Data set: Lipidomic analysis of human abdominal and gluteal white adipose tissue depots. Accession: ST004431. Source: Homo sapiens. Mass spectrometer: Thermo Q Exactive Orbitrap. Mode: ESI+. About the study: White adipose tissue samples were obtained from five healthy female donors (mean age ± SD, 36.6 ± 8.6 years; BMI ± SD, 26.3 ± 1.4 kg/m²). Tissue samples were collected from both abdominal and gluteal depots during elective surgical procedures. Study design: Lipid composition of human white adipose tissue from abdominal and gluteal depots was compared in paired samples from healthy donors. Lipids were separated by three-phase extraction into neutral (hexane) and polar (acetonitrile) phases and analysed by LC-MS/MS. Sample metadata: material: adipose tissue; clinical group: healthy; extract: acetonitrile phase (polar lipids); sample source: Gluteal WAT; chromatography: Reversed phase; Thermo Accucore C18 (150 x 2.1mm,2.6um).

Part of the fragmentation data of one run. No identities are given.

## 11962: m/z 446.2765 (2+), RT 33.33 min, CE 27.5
66.438/100.0%
76.448/19.0%
83.086/54.6%
89.060/19.8%
96.964/57.3%
111.045/48.2%
124.527/18.7%
128.266/18.5%
129.055/72.7%
133.676/20.1%
138.539/17.9%
147.066/69.4%
164.137/18.5%
164.921/22.9%
171.102/24.1%
183.102/33.5%
186.048/17.5%
201.113/77.9%
211.133/61.3%
214.561/17.8%
229.144/78.6%
283.190/23.9%
289.201/22.3%
301.427/20.1%
339.180/24.7%
344.189/18.9%
345.360/22.5%
357.191/26.9%
365.555/18.0%
429.249/44.9%
550.972/18.0%
586.011/19.8%
673.532/21.5%
779.816/20.4%
823.647/20.7%
846.179/22.3%

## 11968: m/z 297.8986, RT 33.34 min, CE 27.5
57.036/35.7%
61.910/32.0%
64.964/35.2%
76.048/30.4%
87.045/100.0%
88.110/32.4%
96.962/34.7%
96.965/89.5%
100.078/30.2%
109.102/31.1%
118.119/33.4%
127.913/28.0%
133.913/28.1%
164.921/45.8%

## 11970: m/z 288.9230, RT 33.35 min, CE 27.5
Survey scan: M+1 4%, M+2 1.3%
90.977/100.0%
220.935/11.8%

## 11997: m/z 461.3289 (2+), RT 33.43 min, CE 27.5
66.346/14.3%
66.348/84.8%
66.350/29.2%
68.555/12.9%
69.492/12.0%
71.931/13.8%
75.437/13.3%
80.949/29.8%
83.086/19.7%
85.251/14.6%
87.045/19.1%
89.060/100.0%
90.977/17.3%
91.657/12.3%
94.282/13.2%
96.962/23.5%
96.965/26.2%
106.510/12.0%
107.071/13.8%
107.086/19.4%
113.060/12.8%
119.086/18.7%
120.129/12.5%
121.102/23.6%
133.086/87.4%
135.117/77.1%
164.921/15.1%
177.112/21.4%
184.790/16.0%
191.181/21.8%
237.489/13.3%
283.176/21.9%
612.470/14.4%
709.859/14.6%
893.924/14.7%
899.370/16.0%

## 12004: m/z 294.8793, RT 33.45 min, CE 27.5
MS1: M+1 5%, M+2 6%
57.071/1.3%
59.050/1.0%
71.086/1.1%
90.977/1.2%
95.086/1.1%
96.922/1.1%
96.964/5.0%
101.097/1.1%
164.921/100.0%
218.982/1.2%
226.891/6.6%
244.902/8.1%
267.919/1.5%
277.217/1.7%
286.949/12.0%

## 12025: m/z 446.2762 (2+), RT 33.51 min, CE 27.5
65.801/69.5%
65.803/90.4%
83.086/36.0%
89.061/16.2%
94.764/15.7%
96.963/52.7%
98.568/14.6%
103.040/18.6%
109.393/15.5%
111.045/40.5%
129.055/100.0%
147.065/77.5%
171.102/24.2%
183.102/25.9%
189.113/16.1%
201.113/79.8%
203.536/14.3%
211.133/71.0%
229.144/88.5%
283.191/26.0%
286.078/15.0%
289.201/18.0%
310.852/20.9%
332.427/14.9%
339.181/23.0%
357.193/21.0%
411.311/15.4%
429.250/33.4%
430.205/17.0%
459.607/15.0%
477.962/16.2%
485.264/16.5%
506.295/15.2%
584.327/16.1%
607.944/16.6%
828.131/17.1%

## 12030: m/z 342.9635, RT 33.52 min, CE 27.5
57.059/3.2%
65.993/6.0%
65.995/25.0%
80.949/4.8%
82.946/12.3%
90.977/4.8%
91.127/2.8%
96.965/8.2%
104.984/3.6%
109.102/3.8%
113.056/3.1%
240.233/100.0%
318.053/3.5%

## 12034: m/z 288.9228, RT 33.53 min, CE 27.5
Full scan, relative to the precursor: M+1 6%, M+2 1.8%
90.977/100.0%
96.964/1.8%
220.935/10.9%
280.993/1.0%

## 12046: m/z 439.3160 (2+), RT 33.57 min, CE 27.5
65.989/93.6%
73.535/11.1%
73.664/10.0%
89.060/100.0%
95.086/12.8%
96.408/11.1%
96.965/28.8%
104.346/13.8%
107.086/15.7%
109.102/11.5%
110.840/11.9%
111.015/10.5%
121.102/11.2%
129.572/13.2%
133.086/84.5%
135.117/68.3%
149.133/17.3%
152.827/10.4%
168.307/10.1%
177.112/16.3%
185.934/11.6%
191.180/16.6%
206.857/11.5%
239.149/21.9%
244.669/13.5%
245.725/13.5%
282.237/13.4%
283.175/13.6%
291.695/12.9%
293.999/11.8%
318.845/16.0%
342.984/12.6%
430.057/12.1%
585.305/17.1%
726.671/12.1%
780.527/15.6%

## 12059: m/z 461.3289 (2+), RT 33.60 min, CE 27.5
66.071/17.8%
66.072/66.4%
66.074/14.0%
79.851/8.5%
80.949/24.7%
88.126/8.5%
89.038/8.7%
89.060/91.8%
96.963/25.0%
96.966/17.4%
107.086/23.2%
121.102/19.6%
133.086/100.0%
135.117/90.4%
145.336/10.2%
149.118/9.4%
149.133/16.7%
177.113/12.2%
191.180/13.4%
195.123/9.7%
261.529/10.1%
263.125/8.9%
286.056/9.3%
306.345/10.4%
373.571/8.3%
384.208/8.5%
389.700/8.8%
425.259/8.3%
426.514/8.7%
468.534/10.1%
523.793/9.3%
543.177/10.5%
666.865/10.4%
749.438/9.2%
758.208/11.4%
883.182/12.0%

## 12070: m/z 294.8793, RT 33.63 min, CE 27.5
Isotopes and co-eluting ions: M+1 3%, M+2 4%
57.071/1.2%
59.050/1.7%
65.967/5.8%
65.969/1.8%
67.055/1.1%
81.070/1.3%
83.086/1.8%
95.086/1.1%
96.922/2.2%
96.965/2.1%
109.065/1.7%
137.060/1.5%
158.965/1.1%
164.921/100.0%
226.891/7.3%
244.902/9.3%
266.894/1.8%
267.918/1.1%
277.216/2.1%
286.949/9.6%

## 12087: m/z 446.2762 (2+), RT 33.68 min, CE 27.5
62.296/10.0%
65.653/30.2%
65.655/100.0%
83.086/12.5%
87.787/10.4%
89.060/20.8%
93.111/9.6%
96.964/62.7%
103.040/14.6%
111.045/22.5%
129.055/52.0%
133.086/18.4%
139.233/10.6%
142.801/10.3%
147.065/37.0%
155.439/10.0%
170.752/10.5%
183.102/22.7%
185.536/10.2%
192.472/10.9%
201.113/42.9%
211.125/9.9%
211.133/60.3%
229.144/51.5%
234.047/9.4%
259.644/11.0%
283.190/11.6%
321.611/9.6%
332.170/9.9%
357.191/18.9%
411.238/18.6%
429.248/33.5%
456.499/10.7%
464.405/10.4%
667.827/10.3%

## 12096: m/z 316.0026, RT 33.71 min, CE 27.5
59.089/48.5%
71.086/52.6%
81.071/62.1%
88.076/48.9%
96.965/98.8%
102.092/100.0%
156.109/52.9%
183.085/50.5%
283.932/52.3%
284.842/49.8%

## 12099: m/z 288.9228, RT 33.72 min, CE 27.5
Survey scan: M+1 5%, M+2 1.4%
90.977/100.0%
96.963/2.3%
220.935/10.2%

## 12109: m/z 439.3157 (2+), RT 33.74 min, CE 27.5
66.345/9.9%
66.348/59.0%
66.350/17.4%
71.963/9.3%
80.949/8.3%
81.071/26.5%
83.086/14.9%
89.060/98.6%
90.977/17.0%
95.086/9.6%
96.963/23.2%
107.071/12.9%
107.086/28.3%
118.182/9.0%
121.102/14.6%
133.086/100.0%
135.117/75.5%
136.934/10.9%
137.969/11.0%
149.118/19.6%
177.112/30.9%
190.137/11.3%
191.180/13.6%
195.124/17.4%
234.455/8.6%
239.150/8.9%
243.196/10.1%
283.177/12.9%
310.078/9.7%
318.848/10.3%
385.519/11.6%
479.046/10.9%

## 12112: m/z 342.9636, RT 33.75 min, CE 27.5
57.071/3.2%
59.037/2.6%
66.936/3.2%
80.949/3.4%
82.946/20.2%
96.963/9.5%
121.101/3.3%
164.921/3.5%
240.233/100.0%
307.365/2.5%
314.219/3.3%

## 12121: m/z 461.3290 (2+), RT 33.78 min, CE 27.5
64.219/8.7%
65.666/100.0%
80.949/23.5%
83.086/15.3%
89.060/91.6%
93.071/8.7%
96.964/51.6%
107.086/20.1%
119.086/18.4%
120.090/9.1%
133.086/81.3%
135.117/88.9%
148.391/7.4%
149.118/17.6%
162.550/8.4%
177.112/31.0%
191.180/15.5%
199.641/9.6%
222.431/7.7%
239.149/11.2%
263.931/7.9%
283.175/8.7%
312.797/8.9%
327.201/9.1%
343.527/7.7%
365.198/9.3%
378.987/7.6%
483.806/8.3%
489.072/8.3%
503.905/8.6%
756.067/8.9%
758.211/10.2%
889.996/8.8%

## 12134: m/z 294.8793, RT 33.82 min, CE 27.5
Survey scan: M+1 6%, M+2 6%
57.071/1.1%
59.050/2.2%
69.071/1.2%
81.071/1.7%
90.977/1.7%
95.086/1.5%
96.922/2.3%
96.965/4.1%
109.065/1.2%
109.102/1.1%
153.128/1.1%
158.964/1.3%
164.921/100.0%
226.891/6.1%
244.902/7.4%
249.222/1.1%
259.207/1.1%
266.893/1.6%
286.949/11.4%

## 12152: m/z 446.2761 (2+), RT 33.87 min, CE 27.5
66.346/53.6%
66.349/77.2%
66.350/24.8%
66.821/17.1%
83.086/57.1%
89.060/46.0%
96.965/60.4%
101.060/18.4%
101.152/19.4%
106.087/18.3%
111.044/32.2%
129.055/80.6%
129.090/17.3%
133.086/29.8%
146.657/17.6%
147.066/91.4%
154.798/18.7%
160.303/18.3%
171.102/23.7%
183.102/39.3%
183.434/17.5%
201.112/100.0%
211.134/74.2%
212.998/17.3%
229.144/84.6%
309.686/19.1%
313.274/20.2%
339.181/37.1%
411.906/18.1%
429.249/39.9%
441.591/18.0%
467.552/17.5%
487.301/18.6%
541.180/20.1%
637.739/20.6%
847.445/20.2%

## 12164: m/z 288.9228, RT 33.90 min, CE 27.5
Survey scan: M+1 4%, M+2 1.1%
90.977/100.0%
96.964/2.3%
220.935/12.1%

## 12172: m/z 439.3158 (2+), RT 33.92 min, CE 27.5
66.103/81.7%
67.179/8.4%
68.518/8.8%
70.387/10.3%
81.071/10.4%
83.086/19.9%
84.288/8.6%
89.060/100.0%
90.977/16.9%
95.086/9.6%
96.965/22.0%
107.086/17.0%
121.102/14.4%
133.086/76.1%
135.117/84.4%
143.672/10.0%
149.118/13.6%
158.587/11.2%
177.112/30.3%
191.179/27.5%
195.124/14.0%
212.814/10.0%
226.935/8.6%
227.738/11.4%
239.149/14.6%
247.406/11.5%
294.879/13.9%
320.901/11.4%
382.640/10.5%
475.185/10.0%
626.350/10.0%
672.920/12.0%
758.155/12.3%
840.559/12.1%

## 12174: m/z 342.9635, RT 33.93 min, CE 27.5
65.947/8.1%
65.949/16.6%
80.949/2.9%
81.071/2.6%
82.946/18.1%
90.977/2.7%
96.963/11.9%
101.938/2.5%
148.996/2.4%
164.921/3.9%
238.937/2.8%
240.233/100.0%
247.833/2.8%

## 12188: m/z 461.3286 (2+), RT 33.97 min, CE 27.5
65.665/52.2%
65.667/70.4%
76.914/8.9%
80.749/9.1%
80.949/11.9%
83.086/24.4%
89.060/100.0%
96.964/51.9%
102.231/8.8%
107.086/20.9%
107.967/9.3%
119.086/9.8%
120.090/10.5%
121.102/13.1%
133.086/91.1%
135.117/84.7%
149.118/11.2%
149.133/12.1%
177.112/17.5%
191.180/13.8%
201.005/9.2%
219.308/8.7%
239.149/9.1%
246.268/9.7%
258.232/10.5%
283.175/11.2%
291.586/8.8%
327.202/9.5%
332.703/9.6%
333.260/9.8%
381.903/10.4%
443.918/9.9%
809.377/10.9%
871.980/10.3%
881.246/9.7%
886.821/10.3%

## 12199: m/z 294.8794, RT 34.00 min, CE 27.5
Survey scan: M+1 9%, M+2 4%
57.071/1.9%
83.086/1.6%
90.977/2.3%
96.922/3.7%
96.964/5.1%
109.066/1.2%
123.117/1.1%
137.060/1.2%
137.097/1.1%
164.921/100.0%
193.159/1.4%
226.891/8.1%
244.902/7.6%
277.217/2.0%
286.949/12.7%

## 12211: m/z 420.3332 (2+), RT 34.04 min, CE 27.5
60.421/4.8%
64.528/5.2%
65.916/43.7%
69.071/7.3%
83.086/23.6%
89.060/30.4%
90.977/24.9%
93.070/5.2%
95.086/25.0%
95.529/5.6%
96.962/9.8%
96.965/16.2%
97.102/4.8%
107.071/7.6%
107.086/10.4%
109.102/16.8%
121.102/17.0%
133.086/33.7%
135.117/82.8%
149.133/6.7%
151.097/16.4%
153.128/19.8%
164.920/8.8%
191.180/26.9%
195.123/100.0%
197.100/5.8%
209.191/8.1%
223.630/5.2%
280.555/5.9%
284.851/7.1%
294.879/13.3%
300.835/9.9%
318.846/15.4%
360.894/14.1%
647.580/6.0%
771.381/5.3%

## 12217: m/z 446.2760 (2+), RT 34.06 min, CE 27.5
62.125/7.6%
65.722/100.0%
71.541/7.1%
83.086/19.8%
89.060/12.9%
92.515/7.8%
95.322/8.3%
96.963/36.6%
99.041/7.6%
99.045/7.9%
105.656/11.8%
111.045/24.4%
113.151/10.8%
129.055/46.3%
129.454/7.3%
133.086/16.8%
141.091/10.3%
147.066/29.6%
165.342/8.0%
170.634/8.5%
171.102/9.1%
183.102/24.2%
190.545/8.2%
201.113/39.4%
211.133/51.7%
229.144/45.5%
271.192/9.1%
283.191/15.6%
310.853/12.2%
313.275/8.4%
331.501/8.8%
339.180/15.4%
357.280/8.4%
371.539/8.5%
429.250/18.9%
866.824/8.9%

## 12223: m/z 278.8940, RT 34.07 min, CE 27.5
57.026/1.4%
57.071/6.8%
59.050/2.2%
67.055/3.7%
71.086/3.4%
79.055/1.4%
80.949/100.0%
81.071/4.1%
87.045/10.3%
90.977/9.5%
93.071/2.1%
95.086/3.2%
96.964/10.6%
101.060/7.8%
107.086/3.7%
107.968/2.4%
109.102/2.8%
121.101/3.1%
123.081/1.6%
123.118/2.0%
135.117/1.9%
141.162/1.4%
149.024/41.5%
163.865/1.6%
164.921/38.8%
167.035/3.1%
191.071/6.9%
198.896/2.3%
209.081/9.7%
216.907/1.6%
240.750/1.4%
241.046/1.5%
243.211/1.7%
247.126/1.5%

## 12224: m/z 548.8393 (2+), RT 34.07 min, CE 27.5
90.977/50.7%
95.109/13.7%
96.964/51.5%
98.345/12.3%
115.206/13.1%
121.045/13.6%
133.086/26.3%
134.138/15.2%
196.079/17.2%
215.938/14.4%
220.935/89.4%
250.185/13.1%
265.674/15.8%
282.906/94.3%
288.923/24.0%
300.917/34.2%
310.287/16.6%
332.302/15.4%
342.964/60.9%
350.893/100.0%
368.901/14.6%
378.215/17.6%
381.621/16.7%
386.854/24.5%
410.951/23.9%
430.878/20.4%
472.922/23.3%
602.258/19.7%
879.713/17.8%

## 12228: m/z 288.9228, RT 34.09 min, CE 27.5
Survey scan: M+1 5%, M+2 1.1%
90.977/100.0%
96.964/1.7%
220.935/10.9%

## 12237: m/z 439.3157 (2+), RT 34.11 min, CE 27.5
66.346/9.9%
66.348/68.7%
66.350/18.8%
81.071/14.0%
83.086/12.0%
89.060/91.6%
92.999/9.7%
95.086/13.5%
96.964/36.9%
102.310/10.4%
105.994/9.7%
106.346/11.9%
107.086/22.7%
112.107/9.8%
121.102/16.8%
121.276/10.7%
127.021/9.8%
133.086/100.0%
135.117/79.0%
149.118/30.3%
167.398/10.3%
177.113/35.5%
177.175/11.5%
191.180/28.1%
195.124/12.5%
212.538/11.0%
229.563/10.1%
239.150/10.6%
272.268/11.0%
278.523/10.8%
294.044/11.0%
370.816/11.1%
371.164/24.1%
406.085/10.7%
604.872/11.7%
692.838/11.6%

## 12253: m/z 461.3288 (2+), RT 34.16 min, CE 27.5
64.606/8.6%
66.348/48.1%
66.350/20.2%
68.531/9.9%
80.949/15.2%
83.086/11.4%
88.440/9.8%
89.060/100.0%
90.977/12.8%
96.962/10.2%
96.965/24.9%
101.609/8.7%
107.003/8.0%
107.086/24.9%
107.968/8.8%
108.830/8.7%
112.850/7.3%
119.086/19.3%
133.086/96.2%
135.117/78.2%
137.595/9.1%
143.207/8.0%
149.118/21.5%
149.133/9.4%
152.402/7.2%
152.823/8.1%
157.707/9.0%
157.773/8.3%
159.413/9.3%
177.113/16.2%
191.180/13.5%
423.154/9.8%
474.733/10.6%
531.533/13.0%

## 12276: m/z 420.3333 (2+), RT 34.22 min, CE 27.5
60.082/10.2%
65.853/11.3%
65.854/64.3%
69.071/8.2%
83.086/21.4%
89.060/34.4%
90.977/30.0%
91.981/7.6%
93.070/9.4%
95.086/37.0%
96.965/29.1%
97.065/10.3%
107.071/7.6%
107.086/17.1%
109.102/24.4%
121.102/29.3%
125.097/8.5%
133.086/27.6%
135.117/97.2%
142.822/6.9%
149.133/13.6%
151.097/25.5%
153.128/16.5%
164.921/8.3%
177.113/11.0%
191.180/42.3%
195.123/100.0%
209.191/10.9%
210.239/7.6%
294.879/18.0%
318.847/14.5%
340.830/6.8%
354.937/7.7%
360.893/16.4%
579.187/7.9%
742.322/7.3%

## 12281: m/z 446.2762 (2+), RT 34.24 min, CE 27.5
65.958/13.0%
66.411/25.8%
66.413/62.3%
72.447/13.2%
83.086/23.8%
89.060/21.3%
96.963/30.1%
96.965/21.8%
101.060/17.8%
111.044/14.7%
129.055/100.0%
133.086/26.0%
135.864/12.9%
147.066/67.0%
158.430/14.2%
164.921/21.4%
183.102/14.4%
194.610/13.7%
201.113/50.5%
211.133/66.9%
217.797/14.6%
225.283/13.3%
229.144/99.1%
283.191/28.7%
298.753/13.8%
313.276/16.3%
339.181/29.0%
342.716/13.5%
357.193/15.4%
411.240/17.0%
411.313/32.9%
416.706/15.7%
428.064/14.8%
429.250/44.6%
597.257/14.3%
724.062/14.8%

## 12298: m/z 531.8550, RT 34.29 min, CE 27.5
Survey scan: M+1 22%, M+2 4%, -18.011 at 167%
60.078/18.3%
66.011/100.0%
66.013/58.8%
80.949/17.3%
96.964/66.4%
140.069/16.1%
145.079/17.1%
198.889/17.7%
216.189/18.4%
332.825/19.2%
365.965/20.3%
407.479/18.5%
415.904/20.7%

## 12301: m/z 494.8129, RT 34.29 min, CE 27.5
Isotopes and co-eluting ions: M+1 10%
72.067/39.3%
80.931/32.2%
96.963/100.0%
156.857/41.3%
161.199/36.8%
162.070/37.6%
164.921/37.8%
193.136/37.4%
246.272/37.7%
254.985/37.8%
367.968/43.1%
368.823/73.9%
433.420/49.9%

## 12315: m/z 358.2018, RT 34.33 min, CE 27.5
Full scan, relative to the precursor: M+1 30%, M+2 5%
80.949/100.0%
90.907/37.0%
90.977/74.8%
91.055/45.5%
96.963/70.4%
96.966/80.2%
97.859/33.0%
103.039/42.3%
151.148/37.5%
164.921/48.7%
185.035/42.3%
220.935/39.1%
221.938/47.6%
291.215/36.8%

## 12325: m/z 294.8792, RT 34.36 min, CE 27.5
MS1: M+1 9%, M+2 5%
57.071/2.2%
59.050/1.7%
69.071/1.3%
81.071/2.1%
83.086/1.1%
90.977/3.2%
95.086/1.3%
96.922/4.4%
96.963/4.5%
103.076/1.5%
105.071/1.1%
123.081/1.4%
137.060/2.0%
164.921/100.0%
167.144/1.1%
226.891/5.1%
244.902/9.2%
262.913/1.0%
266.894/2.2%
267.919/2.1%
277.217/2.9%
286.949/9.3%

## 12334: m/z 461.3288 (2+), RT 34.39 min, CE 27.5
66.346/10.8%
77.262/10.7%
80.949/32.2%
82.974/11.8%
83.086/19.8%
89.060/93.7%
92.534/10.1%
96.963/100.0%
98.414/11.8%
107.086/18.3%
109.714/11.0%
119.086/25.7%
121.102/19.4%
133.086/84.3%
133.850/11.4%
135.117/92.2%
149.118/20.8%
149.133/17.1%
164.921/13.7%
177.112/40.7%
191.179/12.4%
192.499/10.6%
228.575/18.2%
268.156/12.1%
269.832/11.7%
364.981/14.3%
604.861/13.8%
820.221/13.7%

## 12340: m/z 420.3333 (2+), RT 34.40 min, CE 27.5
59.050/6.4%
60.082/13.3%
65.853/9.3%
65.855/50.9%
69.071/11.6%
80.949/9.2%
82.329/6.6%
83.086/19.2%
89.060/33.4%
90.977/18.1%
95.086/30.6%
95.169/6.8%
96.965/22.8%
97.065/9.8%
107.071/9.3%
107.086/10.0%
107.967/6.1%
109.102/16.3%
121.102/22.4%
123.118/7.1%
133.086/18.5%
135.117/95.0%
149.118/9.7%
149.133/13.2%
151.097/20.4%
153.128/18.5%
164.921/12.2%
191.180/44.1%
195.123/100.0%
247.194/6.0%
284.851/12.7%
294.880/29.9%
300.835/8.3%
318.846/19.6%
360.893/20.3%
553.644/6.0%

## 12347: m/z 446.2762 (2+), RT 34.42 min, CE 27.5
64.813/9.1%
65.801/18.9%
65.803/100.0%
74.856/9.3%
76.052/9.2%
83.086/26.2%
87.045/9.4%
89.060/12.2%
96.962/15.0%
96.965/24.0%
101.096/9.8%
101.746/8.8%
111.045/12.5%
129.055/38.6%
133.086/16.5%
141.091/10.6%
147.065/49.3%
164.921/10.7%
171.102/11.4%
183.102/23.6%
201.113/28.0%
211.133/23.6%
212.078/9.6%
229.144/63.0%
283.191/12.9%
310.853/18.8%
313.277/9.4%
357.191/16.9%
370.469/9.5%
411.239/10.9%
429.250/29.6%
544.185/9.3%
551.273/9.5%
801.122/9.6%
803.710/9.5%
844.944/10.7%
